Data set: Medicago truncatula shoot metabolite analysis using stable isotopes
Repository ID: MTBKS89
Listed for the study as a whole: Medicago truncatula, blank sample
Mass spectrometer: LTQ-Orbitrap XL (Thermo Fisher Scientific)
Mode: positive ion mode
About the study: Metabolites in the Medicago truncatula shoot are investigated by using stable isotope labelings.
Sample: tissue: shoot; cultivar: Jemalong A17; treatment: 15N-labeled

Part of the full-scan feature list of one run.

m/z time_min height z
175.024 10.18 1.9e5 1
145.050 10.18 1.7e5 -
145.513 10.18 1.7e5 -
254.160 10.18 1.2e5 1
228.076 10.21 1.3e5 2
107.070 10.35 1.7e5 -
162.076 10.42 5.9e5 -
130.050 10.49 2.6e5 1
131.047 10.49 2.1e5 1
207.134 10.52 2.2e5 1
184.058 10.52 2.0e5 1
205.082 10.56 3.9e5 -
239.113 10.59 7.6e5 1
256.139 10.59 6.7e5 1
261.095 10.59 6.1e5 1
284.171 10.59 2.8e5 1
134.058 10.69 1.8e5 -
195.088 10.72 5.1e5 -
312.129 10.72 3.1e5 1
205.079 10.81 1.3e5 -
227.064 10.87 2.9e5 -
228.061 10.87 2.5e5 1
135.055 10.90 7.3e5 -
171.149 10.90 3.7e5 -
125.986 10.90 3.5e5 1
284.171 10.99 2.7e5 1
256.139 11.02 4.5e5 1
239.113 11.02 4.3e5 -
261.095 11.02 3.9e5 1
195.088 11.08 5.0e5 -
130.050 11.12 6.2e5 1
263.087 11.15 5.2e5 1
131.047 11.15 5.0e5 1
264.085 11.15 2.3e5 1
135.055 11.24 6.3e5 -
333.131 11.28 6.7e5 1
332.134 11.28 2.2e5 1
202.180 11.28 1.5e5 1
163.060 11.31 6.1e5 -
145.050 11.34 4.6e5 1
144.541 11.37 5.2e5 -
317.085 11.37 1.2e5 -
153.547 11.41 5.5e5 2
501.150 11.41 4.5e5 1
254.160 11.41 4.1e5 1
247.058 11.41 2.3e5 1
470.109 11.41 2.0e5 1
518.140 11.41 1.9e5 1
441.155 11.41 1.5e5 1
540.218 11.41 1.5e5 2
461.162 11.41 1.4e5 1
127.039 11.41 1.3e5 -
293.055 11.44 4.0e5 -
227.126 11.44 1.6e5 -
195.088 11.51 4.7e5 -
310.075 11.68 6.0e5 2
309.576 11.68 4.4e5 1
309.078 11.68 2.1e5 -
269.123 11.71 5.2e5 1
107.070 11.71 1.8e5 -
307.079 11.71 1.4e5 -
154.039 11.71 1.4e5 2
135.055 11.74 6.0e5 -
113.133 11.78 1.6e5 -
133.099 11.85 4.7e5 -
229.155 11.85 1.5e5 1
325.098 11.88 5.5e5 1
231.149 11.88 1.9e5 1
324.101 11.88 1.7e5 1
283.139 11.88 1.6e5 1
249.108 11.88 1.4e5 -
132.102 11.92 5.4e5 -
173.140 11.92 1.4e5 -
305.121 11.92 1.3e5 1
135.055 11.95 5.7e5 -
125.986 11.95 3.3e5 -
135.055 12.05 5.0e5 -
222.089 12.05 4.0e5 1
177.053 12.05 1.4e5 -
285.121 12.08 3.6e5 1
286.118 12.08 2.6e5 1
175.087 12.08 1.5e5 -
317.085 12.11 4.6e5 1
295.103 12.11 2.4e5 1
340.160 12.11 1.6e5 1
187.542 12.11 1.5e5 2
284.124 12.11 1.3e5 -
436.343 12.14 3.5e5 -
117.044 12.14 1.8e5 -
427.194 12.17 2.1e5 1
191.068 12.17 2.0e5 1
133.102 12.17 1.7e5 1
171.058 12.17 1.3e5 -
115.029 12.17 1.2e5 -
133.101 12.20 2.8e5 1
247.071 12.20 1.8e5 1
183.078 12.23 3.5e5 -
388.182 12.23 2.7e5 1
195.088 12.27 5.1e5 -
133.105 12.27 1.8e5 1
